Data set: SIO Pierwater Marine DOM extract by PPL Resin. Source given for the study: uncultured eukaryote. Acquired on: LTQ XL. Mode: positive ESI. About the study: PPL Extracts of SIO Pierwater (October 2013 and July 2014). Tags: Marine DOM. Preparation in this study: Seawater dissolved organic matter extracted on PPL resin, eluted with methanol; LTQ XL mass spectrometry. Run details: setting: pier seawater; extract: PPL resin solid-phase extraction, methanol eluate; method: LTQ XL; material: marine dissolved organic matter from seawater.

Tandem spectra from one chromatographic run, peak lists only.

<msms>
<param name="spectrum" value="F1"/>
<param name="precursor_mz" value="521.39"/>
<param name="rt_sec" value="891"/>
<mz>391.305 393.299 417.244 419.386 433.323 445.282 447.238 457.241 459.302 461.337 475.365 477.328 485.331 489.273 491.315 493.399 503.260 504.413</mz>
<intensity>7 7 10 5 8 11 21 5 17 37 5 32 7 100 6 10 70 5</intensity>
</msms>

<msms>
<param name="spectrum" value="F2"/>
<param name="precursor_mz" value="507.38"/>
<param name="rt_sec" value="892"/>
<mz>379.279 393.104 401.288 403.323 417.188 419.293 431.272 433.243 444.778 445.470 447.195 461.322 463.289 471.316 475.251 477.427 479.419 489.275</mz>
<intensity>5 4 5 5 5 11 9 18 4 12 29 4 31 8 100 6 5 58</intensity>
</msms>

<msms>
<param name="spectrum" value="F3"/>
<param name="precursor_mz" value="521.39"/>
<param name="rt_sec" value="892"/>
<mz>391.306 393.353 403.359 417.259 419.348 433.300 445.321 447.289 459.194 461.232 471.288 475.294 477.287 485.341 489.284 491.402 503.246 504.330</mz>
<intensity>6 5 5 9 6 10 10 17 15 24 4 7 35 10 100 6 64 6</intensity>
</msms>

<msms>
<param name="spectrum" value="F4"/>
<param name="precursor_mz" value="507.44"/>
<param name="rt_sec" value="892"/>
<mz>379.267 403.370 419.331 431.260 433.239 443.267 445.342 447.367 457.241 461.281 463.255 471.376 475.235 476.346 477.346 479.359 489.276 490.344</mz>
<intensity>6 8 8 8 17 5 15 31 5 7 33 6 100 7 6 6 56 5</intensity>
</msms>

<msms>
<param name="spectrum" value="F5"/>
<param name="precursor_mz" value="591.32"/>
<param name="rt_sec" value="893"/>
<mz>459.171 461.262 463.346 487.325 489.294 503.393 505.359 515.405 517.426 529.302 531.427 547.384 555.422 558.695 559.358 561.432 563.528 573.357</mz>
<intensity>7 7 7 11 7 9 7 13 24 16 33 42 12 10 100 10 9 83</intensity>
</msms>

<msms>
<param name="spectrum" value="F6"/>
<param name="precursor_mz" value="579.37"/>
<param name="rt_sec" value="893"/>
<mz>403.235 433.289 447.350 475.170 477.298 489.298 491.358 503.206 505.379 517.456 519.293 535.373 543.310 547.297 549.462 551.398 560.772 561.440</mz>
<intensity>5 7 6 8 8 5 9 10 27 15 37 31 11 100 8 5 6 61</intensity>
</msms>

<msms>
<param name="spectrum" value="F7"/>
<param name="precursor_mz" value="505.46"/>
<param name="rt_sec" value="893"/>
<mz>377.286 403.334 417.293 429.396 431.339 432.364 443.377 444.537 445.294 446.343 455.345 461.303 462.309 469.334 473.267 474.292 487.312 488.337</mz>
<intensity>8 6 8 8 14 6 16 7 24 11 6 41 10 13 100 37 62 24</intensity>
</msms>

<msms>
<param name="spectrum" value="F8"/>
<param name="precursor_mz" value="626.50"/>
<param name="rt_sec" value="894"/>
<mz>499.484 538.503 539.361 550.622 552.317 553.380 562.435 565.352 566.459 567.291 577.075 582.358 583.380 591.305 594.323 595.287 608.330 609.348</mz>
<intensity>8 8 7 8 18 10 9 13 14 7 9 17 23 7 100 49 56 37</intensity>
</msms>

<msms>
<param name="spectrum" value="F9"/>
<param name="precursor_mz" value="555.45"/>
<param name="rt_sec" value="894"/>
<mz>393.342 427.342 437.440 449.322 451.296 453.436 467.430 479.359 481.409 491.363 493.221 495.396 511.324 519.210 523.299 525.495 537.293 538.400</mz>
<intensity>5 6 5 6 5 5 11 7 22 5 13 36 31 14 100 9 60 7</intensity>
</msms>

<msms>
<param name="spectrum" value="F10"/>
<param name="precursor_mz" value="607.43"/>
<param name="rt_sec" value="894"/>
<mz>461.281 479.306 503.431 519.327 531.241 533.436 545.344 547.311 549.378 557.291 563.292 571.372 575.321 576.452 577.446 579.543 589.338 590.333</mz>
<intensity>6 8 7 7 14 21 16 33 5 6 28 12 100 6 9 5 72 8</intensity>
</msms>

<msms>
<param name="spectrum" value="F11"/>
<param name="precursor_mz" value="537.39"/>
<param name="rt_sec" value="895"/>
<mz>409.359 433.369 435.279 449.336 461.338 463.282 475.343 477.357 478.287 487.382 493.363 494.365 501.402 505.282 506.333 518.593 519.376 520.384</mz>
<intensity>6 6 6 6 9 13 13 20 8 7 27 6 10 100 16 10 61 12</intensity>
</msms>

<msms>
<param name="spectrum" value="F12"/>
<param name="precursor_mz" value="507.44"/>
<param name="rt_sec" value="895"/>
<mz>379.308 391.339 403.322 405.346 419.337 431.335 433.268 443.358 445.240 447.260 457.363 461.305 463.353 471.418 475.271 476.329 489.300 490.291</mz>
<intensity>6 5 5 6 9 8 17 7 12 35 5 6 37 7 100 15 58 9</intensity>
</msms>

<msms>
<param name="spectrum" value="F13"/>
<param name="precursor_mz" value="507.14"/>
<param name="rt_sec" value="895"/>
<mz>387.204 405.313 419.321 431.307 433.355 444.274 445.251 446.214 447.281 457.289 461.295 462.472 463.344 471.298 474.301 475.265 488.302 489.357</mz>
<intensity>5 6 10 10 15 5 15 9 24 7 6 10 30 6 38 100 27 69</intensity>
</msms>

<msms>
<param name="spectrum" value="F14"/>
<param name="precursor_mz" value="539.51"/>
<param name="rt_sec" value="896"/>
<mz>395.125 411.278 421.324 435.326 449.210 451.311 463.302 465.232 475.254 477.356 479.323 495.332 503.265 507.277 508.363 509.392 521.322 522.204</mz>
<intensity>7 6 6 9 9 13 8 24 7 12 41 23 10 100 7 10 59 6</intensity>
</msms>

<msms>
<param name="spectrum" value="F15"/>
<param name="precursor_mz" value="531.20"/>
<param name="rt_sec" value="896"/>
<mz>427.423 443.437 454.361 456.339 457.289 469.576 470.533 471.357 473.387 486.406 487.386 494.109 495.384 498.325 499.349 503.073 512.371 513.417</mz>
<intensity>12 9 7 8 18 13 10 24 8 18 45 9 9 56 100 16 46 71</intensity>
</msms>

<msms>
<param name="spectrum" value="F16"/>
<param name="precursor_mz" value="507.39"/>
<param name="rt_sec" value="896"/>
<mz>379.366 403.358 405.258 419.207 431.409 433.229 443.405 445.353 447.302 461.244 462.658 463.295 471.302 475.277 476.311 479.349 489.265 490.429</mz>
<intensity>5 6 4 9 6 17 4 14 22 5 4 28 6 100 6 5 57 5</intensity>
</msms>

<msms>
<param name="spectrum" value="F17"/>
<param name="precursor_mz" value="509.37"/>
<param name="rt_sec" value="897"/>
<mz>363.196 365.161 391.301 405.351 407.342 421.369 433.356 435.191 447.429 449.238 451.354 463.347 465.286 473.286 477.251 478.251 479.445 491.295</mz>
<intensity>4 5 4 6 6 9 9 21 14 33 5 5 25 11 100 6 5 60</intensity>
</msms>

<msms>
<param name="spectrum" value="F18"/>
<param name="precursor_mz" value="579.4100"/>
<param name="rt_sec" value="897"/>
<mz>435.295 459.393 463.269 475.288 489.251 503.349 505.307 517.361 519.279 529.228 533.380 535.341 536.281 543.290 547.340 548.360 561.274 562.277</mz>
<intensity>5 5 5 8 6 12 20 16 30 6 5 33 6 11 100 17 69 12</intensity>
</msms>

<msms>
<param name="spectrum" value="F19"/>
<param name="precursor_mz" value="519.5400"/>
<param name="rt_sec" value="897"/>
<mz>391.236 417.405 431.303 443.433 445.321 457.387 459.413 460.331 473.257 475.367 476.426 483.384 487.287 488.334 489.414 491.319 501.317 502.396</mz>
<intensity>9 6 7 7 13 17 19 7 6 39 7 9 100 23 6 5 65 17</intensity>
</msms>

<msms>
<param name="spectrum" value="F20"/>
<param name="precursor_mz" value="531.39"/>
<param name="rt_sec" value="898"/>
<mz>403.347 413.282 427.409 443.257 455.181 457.263 459.488 469.379 471.367 481.172 485.382 487.340 488.420 499.281 500.269 503.307 513.268 514.345</mz>
<intensity>7 5 5 10 8 13 5 13 22 5 8 43 9 100 17 13 67 16</intensity>
</msms>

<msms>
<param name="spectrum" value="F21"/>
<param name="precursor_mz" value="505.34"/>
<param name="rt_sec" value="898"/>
<mz>373.332 377.255 389.269 401.327 417.370 429.312 431.126 443.280 445.232 455.516 461.431 469.368 473.286 474.175 475.262 477.320 487.238 488.342</mz>
<intensity>5 7 5 7 9 13 13 17 24 5 39 7 100 8 6 9 72 5</intensity>
</msms>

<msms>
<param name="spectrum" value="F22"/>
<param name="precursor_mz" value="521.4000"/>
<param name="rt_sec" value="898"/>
<mz>393.366 417.201 419.308 433.386 445.341 447.298 459.307 461.260 471.245 475.195 477.359 485.259 489.283 490.320 493.418 502.691 503.361 504.464</mz>
<intensity>10 8 7 8 9 15 18 22 7 6 34 9 100 12 4 5 59 11</intensity>
</msms>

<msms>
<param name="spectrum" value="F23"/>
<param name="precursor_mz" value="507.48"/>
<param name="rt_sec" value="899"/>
<mz>347.253 375.287 379.131 403.327 405.275 419.214 431.241 433.303 443.268 445.262 447.286 463.321 471.355 475.237 476.251 477.295 489.291 490.442</mz>
<intensity>6 5 9 6 5 9 9 20 5 16 27 37 7 100 8 6 60 5</intensity>
</msms>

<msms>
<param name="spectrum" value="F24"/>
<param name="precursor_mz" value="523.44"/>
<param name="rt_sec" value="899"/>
<mz>419.405 421.319 434.472 435.333 447.375 449.367 461.316 463.283 473.245 477.394 479.317 487.312 491.285 492.309 493.360 495.354 505.317 506.273</mz>
<intensity>7 5 11 14 9 18 13 31 5 5 26 8 100 6 5 5 59 6</intensity>
</msms>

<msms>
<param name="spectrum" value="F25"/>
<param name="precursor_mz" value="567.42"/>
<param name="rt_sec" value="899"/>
<mz>322.351 435.311 439.302 463.365 479.341 491.359 493.371 505.322 507.373 509.364 521.356 523.367 531.275 535.283 536.341 537.342 548.712 549.412</mz>
<intensity>7 9 9 7 8 11 21 12 47 8 8 30 15 100 8 9 22 61</intensity>
</msms>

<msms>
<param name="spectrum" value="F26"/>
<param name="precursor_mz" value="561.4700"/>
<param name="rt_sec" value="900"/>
<mz>431.354 433.414 457.293 459.313 473.278 485.240 487.330 499.339 501.227 503.331 511.291 515.480 517.326 525.245 529.300 530.232 531.339 543.315</mz>
<intensity>6 7 7 5 9 10 18 19 25 5 5 6 40 10 100 12 8 59</intensity>
</msms>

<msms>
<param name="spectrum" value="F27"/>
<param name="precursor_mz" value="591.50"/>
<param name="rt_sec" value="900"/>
<mz>463.304 489.347 503.343 515.399 517.351 529.293 531.347 532.438 541.252 545.237 547.258 548.360 555.224 559.301 560.342 563.396 573.349 574.334</mz>
<intensity>10 6 12 8 17 14 23 5 6 7 37 8 11 100 16 8 67 18</intensity>
</msms>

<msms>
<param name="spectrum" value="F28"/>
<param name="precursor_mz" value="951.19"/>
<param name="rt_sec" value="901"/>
<mz>822.630 823.559 875.467 876.745 886.598 888.591 889.674 890.517 891.701 906.758 907.694 914.476 915.593 918.483 919.487 932.511 933.618 934.692</mz>
<intensity>12 18 10 10 13 10 12 11 15 32 20 17 19 100 83 60 60 9</intensity>
</msms>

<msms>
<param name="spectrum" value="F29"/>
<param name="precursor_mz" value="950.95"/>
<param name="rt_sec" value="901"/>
<mz>822.708 823.615 874.565 876.526 877.620 886.466 888.525 889.650 891.571 900.434 906.566 907.647 914.193 914.916 918.488 919.516 932.523 933.550</mz>
<intensity>15 11 7 8 14 9 12 9 10 8 27 16 11 10 100 63 54 52</intensity>
</msms>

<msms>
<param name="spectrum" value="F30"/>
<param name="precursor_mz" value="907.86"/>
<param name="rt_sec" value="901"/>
<mz>775.457 779.657 780.529 831.572 833.475 845.409 847.428 848.443 857.403 863.524 864.626 869.529 871.544 875.501 876.517 877.634 889.474 890.439</mz>
<intensity>7 13 6 6 16 8 20 6 8 25 12 6 15 100 34 10 53 29</intensity>
</msms>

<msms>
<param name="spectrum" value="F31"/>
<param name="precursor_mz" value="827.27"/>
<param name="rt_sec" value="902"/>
<mz>725.577 751.486 752.583 753.567 765.368 766.477 767.536 782.595 783.576 790.632 791.616 794.486 795.468 796.616 797.641 808.462 809.455 810.466</mz>
<intensity>11 14 12 22 12 19 37 19 37 11 12 85 100 11 16 55 83 10</intensity>
</msms>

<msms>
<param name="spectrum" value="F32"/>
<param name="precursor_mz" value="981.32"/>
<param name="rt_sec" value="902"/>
<mz>849.129 852.458 853.537 905.576 906.571 907.524 918.597 919.487 920.495 921.473 936.579 937.604 944.677 945.628 948.512 949.618 962.559 963.603</mz>
<intensity>10 16 16 8 8 14 10 10 12 17 28 23 22 14 100 78 61 63</intensity>
</msms>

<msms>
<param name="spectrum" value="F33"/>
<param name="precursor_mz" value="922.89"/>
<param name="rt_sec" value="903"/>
<mz>794.492 795.591 848.311 849.494 860.594 861.545 862.583 863.523 872.501 878.493 879.549 886.608 887.596 889.935 890.585 891.513 904.533 905.478</mz>
<intensity>16 10 8 21 13 8 12 11 8 26 17 16 9 11 100 62 54 44</intensity>
</msms>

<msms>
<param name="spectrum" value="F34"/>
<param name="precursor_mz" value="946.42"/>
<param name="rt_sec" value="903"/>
<mz>817.934 818.642 871.608 872.559 883.530 884.501 885.617 886.628 895.519 901.554 902.530 909.555 910.715 913.490 914.498 915.651 927.533 928.588</mz>
<intensity>9 10 15 8 12 11 12 10 7 21 15 15 9 100 58 10 55 51</intensity>
</msms>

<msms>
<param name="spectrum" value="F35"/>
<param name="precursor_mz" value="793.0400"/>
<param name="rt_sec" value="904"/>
<mz>661.580 664.502 665.494 705.573 719.475 730.608 731.550 732.470 733.452 748.474 749.449 756.511 757.495 760.405 761.456 763.588 774.556 775.479</mz>
<intensity>10 9 19 11 19 14 13 17 19 26 37 15 20 100 96 9 88 62</intensity>
</msms>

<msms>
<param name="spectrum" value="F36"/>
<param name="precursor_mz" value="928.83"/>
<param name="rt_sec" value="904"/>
<mz>800.557 801.501 840.648 854.500 855.593 866.578 867.560 868.425 869.588 884.590 885.589 892.356 896.551 897.582 900.604 910.556 911.492 928.820</mz>
<intensity>22 14 10 14 12 11 11 14 16 35 20 14 100 64 10 79 37 11</intensity>
</msms>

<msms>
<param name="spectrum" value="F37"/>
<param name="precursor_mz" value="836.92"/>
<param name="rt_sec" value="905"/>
<mz>688.340 708.581 709.505 762.412 763.503 774.444 775.494 776.463 777.510 786.381 792.534 793.467 800.507 801.593 804.482 805.446 818.476 819.485</mz>
<intensity>14 11 17 14 15 10 15 11 17 10 26 30 22 19 100 91 81 61</intensity>
</msms>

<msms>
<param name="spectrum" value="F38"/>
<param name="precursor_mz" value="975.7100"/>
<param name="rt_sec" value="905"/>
<mz>829.508 843.188 847.411 857.612 887.414 901.687 911.557 913.600 915.525 925.446 931.576 939.616 942.879 943.547 944.661 945.707 957.448 958.437</mz>
<intensity>8 5 21 6 9 11 5 11 15 8 32 18 11 100 19 8 66 16</intensity>
</msms>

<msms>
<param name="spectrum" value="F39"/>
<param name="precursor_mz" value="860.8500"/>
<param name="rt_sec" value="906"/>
<mz>715.574 732.469 733.583 771.493 786.464 787.399 798.409 799.450 800.527 801.528 816.531 817.481 824.508 825.553 828.452 829.492 842.552 843.526</mz>
<intensity>9 15 14 9 12 13 15 16 9 20 26 26 18 9 100 64 82 51</intensity>
</msms>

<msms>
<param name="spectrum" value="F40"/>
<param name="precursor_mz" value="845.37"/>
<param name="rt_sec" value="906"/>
<mz>713.447 717.523 757.500 768.968 770.631 771.436 783.406 784.520 785.496 795.535 799.356 800.510 801.569 809.534 812.604 813.486 826.767 827.525</mz>
<intensity>10 11 13 9 12 21 18 9 26 10 9 10 32 15 43 100 39 65</intensity>
</msms>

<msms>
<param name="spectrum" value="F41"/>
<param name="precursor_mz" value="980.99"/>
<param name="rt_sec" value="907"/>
<mz>852.532 853.435 904.585 907.555 918.830 919.776 920.596 921.520 930.590 936.656 937.683 944.654 945.600 948.535 949.532 950.746 962.630 963.698</mz>
<intensity>24 14 8 11 9 9 11 15 11 23 24 19 17 100 56 9 68 34</intensity>
</msms>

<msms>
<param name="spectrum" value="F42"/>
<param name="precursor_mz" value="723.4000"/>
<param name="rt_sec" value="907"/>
<mz>595.508 635.489 647.455 648.669 649.447 659.452 661.431 663.422 673.451 678.739 679.533 687.552 690.604 691.458 692.413 693.529 704.721 705.492</mz>
<intensity>10 10 6 6 16 7 12 24 7 10 27 12 37 100 7 8 27 56</intensity>
</msms>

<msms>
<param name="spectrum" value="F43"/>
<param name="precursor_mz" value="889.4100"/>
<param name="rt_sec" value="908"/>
<mz>761.527 801.618 813.561 814.590 815.526 827.516 829.564 843.563 844.673 845.535 852.670 853.496 856.678 857.512 858.584 859.643 870.714 871.571</mz>
<intensity>18 8 8 7 13 14 20 7 12 26 7 18 47 100 7 7 39 55</intensity>
</msms>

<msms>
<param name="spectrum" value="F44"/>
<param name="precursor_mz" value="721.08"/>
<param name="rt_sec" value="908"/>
<mz>593.471 633.396 645.405 646.429 647.430 658.558 659.461 660.473 661.520 676.531 677.525 684.452 685.436 688.398 689.399 693.560 702.408 703.445</mz>
<intensity>10 9 8 8 17 9 16 13 21 22 29 11 13 83 100 8 54 64</intensity>
</msms>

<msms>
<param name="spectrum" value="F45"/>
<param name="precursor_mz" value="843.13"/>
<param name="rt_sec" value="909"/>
<mz>714.585 715.493 767.491 768.495 769.500 780.519 781.480 782.436 783.462 798.476 799.581 806.552 807.560 810.488 811.549 813.541 824.510 825.521</mz>
<intensity>13 21 11 10 18 11 15 15 16 19 24 10 20 100 100 11 62 55</intensity>
</msms>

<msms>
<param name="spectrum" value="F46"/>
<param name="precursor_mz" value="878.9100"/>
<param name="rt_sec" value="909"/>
<mz>750.573 790.516 802.896 804.555 805.469 816.589 817.573 818.476 819.506 834.505 835.495 842.344 846.421 847.458 849.590 850.599 860.557 861.567</mz>
<intensity>7 8 9 14 11 11 7 13 13 23 24 15 100 54 7 7 70 40</intensity>
</msms>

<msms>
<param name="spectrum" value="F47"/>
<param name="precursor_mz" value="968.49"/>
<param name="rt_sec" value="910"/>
<mz>806.212 839.615 840.563 879.638 893.625 905.592 907.666 908.430 923.593 924.550 931.615 932.646 935.590 936.578 937.732 938.670 949.626 950.611</mz>
<intensity>8 11 16 8 13 10 15 11 20 16 14 18 100 74 13 10 59 54</intensity>
</msms>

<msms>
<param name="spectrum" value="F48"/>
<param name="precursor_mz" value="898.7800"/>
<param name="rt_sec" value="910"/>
<mz>770.682 771.615 824.531 825.640 835.564 836.562 838.047 838.705 839.679 848.398 854.606 855.517 862.556 866.554 867.577 868.590 880.496 881.545</mz>
<intensity>8 8 14 9 8 15 10 11 10 8 28 13 12 100 47 8 62 39</intensity>
</msms>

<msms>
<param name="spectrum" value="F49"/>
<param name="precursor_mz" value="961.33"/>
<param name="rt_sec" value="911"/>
<mz>815.500 832.625 833.619 873.562 886.558 887.663 898.462 899.455 900.522 901.577 916.585 917.556 924.656 925.697 928.474 929.526 942.544 943.534</mz>
<intensity>9 16 23 9 10 15 10 10 14 9 30 29 16 19 96 100 57 54</intensity>
</msms>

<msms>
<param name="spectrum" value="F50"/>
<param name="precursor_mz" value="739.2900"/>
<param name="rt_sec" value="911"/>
<mz>611.450 621.387 651.484 663.448 664.430 665.422 675.383 677.385 678.417 679.448 694.463 695.432 702.464 703.422 706.432 707.419 720.443 721.401</mz>
<intensity>13 6 6 9 8 15 7 11 10 21 16 27 9 16 72 100 39 59</intensity>
</msms>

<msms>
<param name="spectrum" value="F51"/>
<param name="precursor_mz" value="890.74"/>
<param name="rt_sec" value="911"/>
<mz>762.631 763.552 815.559 816.543 817.597 828.580 829.733 830.494 831.572 840.381 846.538 847.553 854.484 858.464 859.449 860.641 872.464 873.613</mz>
<intensity>9 11 10 20 14 14 12 18 18 9 26 14 20 100 44 13 85 27</intensity>
</msms>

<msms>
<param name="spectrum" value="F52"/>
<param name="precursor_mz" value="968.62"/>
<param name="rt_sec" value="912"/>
<mz>840.270 841.512 880.663 894.651 907.716 908.616 909.639 923.658 924.586 931.940 932.731 935.769 936.587 937.560 938.823 949.650 950.555 951.568</mz>
<intensity>21 12 10 17 15 22 11 13 31 13 20 60 88 34 14 32 100 24</intensity>
</msms>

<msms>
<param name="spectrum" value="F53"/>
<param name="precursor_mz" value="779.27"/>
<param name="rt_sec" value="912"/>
<mz>651.469 689.532 703.517 704.506 705.411 717.459 718.418 719.440 729.551 734.418 735.443 742.448 743.486 746.437 747.430 749.548 760.414 761.544</mz>
<intensity>13 8 9 9 19 11 12 25 7 17 27 9 16 71 100 7 47 69</intensity>
</msms>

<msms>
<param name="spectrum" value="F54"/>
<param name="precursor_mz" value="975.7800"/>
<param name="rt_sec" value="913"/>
<mz>847.401 857.550 887.597 901.597 902.565 911.298 913.589 915.562 916.661 925.545 931.593 939.520 943.440 944.529 945.633 947.695 957.545 958.551</mz>
<intensity>21 12 7 12 8 7 12 15 7 8 30 26 100 29 7 5 61 20</intensity>
</msms>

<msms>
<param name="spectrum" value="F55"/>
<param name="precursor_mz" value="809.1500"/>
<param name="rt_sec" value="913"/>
<mz>680.776 681.510 733.425 734.429 735.538 746.483 747.389 748.514 749.534 764.567 765.446 772.533 773.520 776.494 777.466 779.501 790.503 791.504</mz>
<intensity>11 18 12 15 17 9 14 14 26 19 31 13 18 100 94 11 63 69</intensity>
</msms>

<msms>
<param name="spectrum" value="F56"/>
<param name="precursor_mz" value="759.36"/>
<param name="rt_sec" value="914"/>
<mz>613.377 631.461 671.569 683.490 684.495 685.416 697.480 698.449 699.436 713.454 714.556 715.467 723.553 726.596 727.437 729.575 740.672 741.499</mz>
<intensity>8 17 7 11 7 18 20 9 23 8 15 36 17 51 100 12 35 71</intensity>
</msms>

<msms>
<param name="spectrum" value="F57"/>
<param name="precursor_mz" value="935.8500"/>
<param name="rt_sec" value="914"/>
<mz>773.347 803.520 807.586 859.748 861.585 862.405 873.715 875.563 876.487 885.418 891.465 892.585 899.547 903.481 904.534 905.555 917.536 918.510</mz>
<intensity>5 5 16 7 11 5 9 7 6 5 31 7 17 100 22 6 62 19</intensity>
</msms>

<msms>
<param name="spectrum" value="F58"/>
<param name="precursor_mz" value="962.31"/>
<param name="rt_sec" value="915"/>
<mz>833.573 834.560 885.513 887.596 899.558 900.532 901.570 911.432 917.049 917.652 918.573 925.666 926.605 929.480 930.528 931.465 943.522 944.508</mz>
<intensity>27 12 8 9 17 9 11 8 10 22 18 12 13 100 64 9 74 46</intensity>
</msms>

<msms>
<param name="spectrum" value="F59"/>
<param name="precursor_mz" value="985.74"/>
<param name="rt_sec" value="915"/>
<mz>839.386 857.558 909.557 911.668 912.697 923.575 925.605 935.639 941.536 947.539 949.560 953.487 954.605 955.601 966.923 967.588 968.539 969.554</mz>
<intensity>7 22 6 13 6 13 12 7 24 8 20 100 16 7 9 60 9 6</intensity>
</msms>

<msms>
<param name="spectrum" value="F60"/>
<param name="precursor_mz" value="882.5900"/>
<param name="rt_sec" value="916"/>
<mz>754.325 793.863 808.487 818.401 820.388 821.501 822.495 823.531 838.436 839.371 846.560 849.899 850.565 851.620 852.459 854.526 864.494 865.583</mz>
<intensity>14 8 13 8 13 9 29 11 41 8 22 25 100 23 11 11 76 36</intensity>
</msms>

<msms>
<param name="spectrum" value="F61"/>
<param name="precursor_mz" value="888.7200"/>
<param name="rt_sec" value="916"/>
<mz>760.404 761.562 770.578 812.450 814.656 815.643 826.631 827.718 828.568 829.482 844.502 845.548 852.480 856.483 857.483 858.587 870.523 871.576</mz>
<intensity>8 9 8 11 14 12 14 15 16 19 24 14 11 100 42 11 71 27</intensity>
</msms>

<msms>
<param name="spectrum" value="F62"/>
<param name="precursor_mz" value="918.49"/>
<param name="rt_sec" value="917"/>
<mz>790.676 844.608 855.661 856.667 857.649 858.516 873.625 874.696 881.593 882.520 885.580 886.548 887.573 888.567 889.896 899.607 900.554 901.582</mz>
<intensity>15 23 10 14 17 22 22 31 10 23 77 100 20 14 9 44 90 11</intensity>
</msms>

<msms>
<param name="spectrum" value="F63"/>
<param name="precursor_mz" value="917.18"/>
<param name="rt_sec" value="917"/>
<mz>788.589 789.547 840.665 843.496 855.481 856.509 857.478 866.478 871.656 872.595 873.573 880.491 881.511 884.495 885.520 886.471 898.516 899.565</mz>
<intensity>16 26 8 14 11 12 24 10 8 20 23 12 19 100 89 8 70 64</intensity>
</msms>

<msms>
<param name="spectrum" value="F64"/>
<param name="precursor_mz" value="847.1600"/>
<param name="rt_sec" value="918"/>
<mz>719.525 758.588 759.508 772.167 773.516 784.548 785.460 786.433 787.531 802.576 803.455 810.482 811.578 814.498 815.490 817.612 828.519 829.545</mz>
<intensity>12 9 13 16 17 10 11 18 13 30 30 16 9 100 89 9 62 58</intensity>
</msms>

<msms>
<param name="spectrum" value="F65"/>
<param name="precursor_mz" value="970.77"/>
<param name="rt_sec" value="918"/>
<mz>842.490 843.536 894.740 896.681 897.625 908.479 910.594 911.322 925.919 926.564 927.471 934.552 937.867 938.599 939.589 940.696 952.591 953.559</mz>
<intensity>27 11 11 10 21 16 17 9 10 29 22 19 13 100 51 9 85 20</intensity>
</msms>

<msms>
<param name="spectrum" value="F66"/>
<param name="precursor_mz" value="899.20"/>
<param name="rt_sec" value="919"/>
<mz>753.462 822.525 823.609 824.549 825.480 836.559 837.572 838.499 839.592 854.504 855.544 862.594 863.610 866.529 867.518 869.539 880.562 881.653</mz>
<intensity>9 8 8 14 19 9 11 15 13 24 27 14 17 100 74 9 66 55</intensity>
</msms>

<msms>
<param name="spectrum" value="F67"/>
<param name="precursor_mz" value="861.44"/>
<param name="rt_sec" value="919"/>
<mz>659.597 729.417 733.610 773.587 785.445 787.548 797.488 799.568 801.501 817.067 817.682 825.496 828.687 829.492 831.541 833.566 842.868 843.524</mz>
<intensity>8 9 14 11 13 22 8 16 22 20 21 9 22 100 9 8 26 59</intensity>
</msms>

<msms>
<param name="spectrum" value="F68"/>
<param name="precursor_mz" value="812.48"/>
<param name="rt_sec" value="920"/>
<mz>684.300 710.471 722.477 738.425 750.534 751.584 752.453 753.467 754.307 768.430 769.552 776.557 780.392 781.473 784.093 793.821 794.454 795.607</mz>
<intensity>9 9 7 16 14 11 24 15 7 37 16 11 100 40 8 13 60 22</intensity>
</msms>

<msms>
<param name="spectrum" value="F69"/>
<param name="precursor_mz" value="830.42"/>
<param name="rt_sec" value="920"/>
<mz>728.532 755.317 756.430 766.482 768.633 769.495 770.450 785.843 786.534 794.641 796.983 797.734 798.549 799.576 802.418 811.864 812.559 813.392</mz>
<intensity>11 9 16 9 13 12 29 9 29 14 9 28 100 9 11 30 69 16</intensity>
</msms>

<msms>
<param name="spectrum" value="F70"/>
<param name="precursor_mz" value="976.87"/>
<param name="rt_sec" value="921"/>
<mz>847.930 848.654 849.514 885.794 902.477 903.497 916.601 917.597 926.577 932.748 933.615 940.639 941.696 943.930 944.580 945.590 958.516 959.552</mz>
<intensity>8 16 16 8 8 15 7 10 9 24 11 15 12 14 100 53 50 29</intensity>
</msms>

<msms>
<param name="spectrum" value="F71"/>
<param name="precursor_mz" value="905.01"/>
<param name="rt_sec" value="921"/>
<mz>776.809 777.614 828.223 830.506 831.586 842.595 843.547 844.508 845.593 859.844 860.607 861.534 868.555 872.529 873.459 874.580 886.575 887.508</mz>
<intensity>14 12 12 16 14 12 13 16 22 12 21 24 12 100 67 13 66 51</intensity>
</msms>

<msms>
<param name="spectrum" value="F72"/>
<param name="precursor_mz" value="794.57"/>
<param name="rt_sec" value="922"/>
<mz>633.482 662.592 666.577 718.452 720.340 721.462 732.467 733.514 734.557 735.466 744.397 750.485 751.536 758.573 762.390 763.335 776.375 777.435</mz>
<intensity>11 8 12 6 26 10 12 9 22 7 6 22 8 16 100 24 99 23</intensity>
</msms>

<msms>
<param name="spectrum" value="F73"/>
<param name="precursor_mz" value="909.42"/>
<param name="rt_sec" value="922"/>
<mz>747.277 781.623 807.326 821.583 833.622 835.521 847.506 848.633 849.540 859.513 865.536 873.569 876.543 877.526 878.627 890.546 891.528 892.717</mz>
<intensity>7 12 7 8 7 15 12 9 13 7 28 16 53 100 6 21 53 6</intensity>
</msms>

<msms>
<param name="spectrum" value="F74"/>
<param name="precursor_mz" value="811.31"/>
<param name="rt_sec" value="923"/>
<mz>683.242 723.436 735.422 736.787 737.663 749.515 750.229 751.437 766.551 767.553 775.475 778.448 779.412 780.575 781.372 792.491 793.435 794.604</mz>
<intensity>14 16 11 18 19 19 12 30 12 34 16 46 100 12 14 52 79 15</intensity>
</msms>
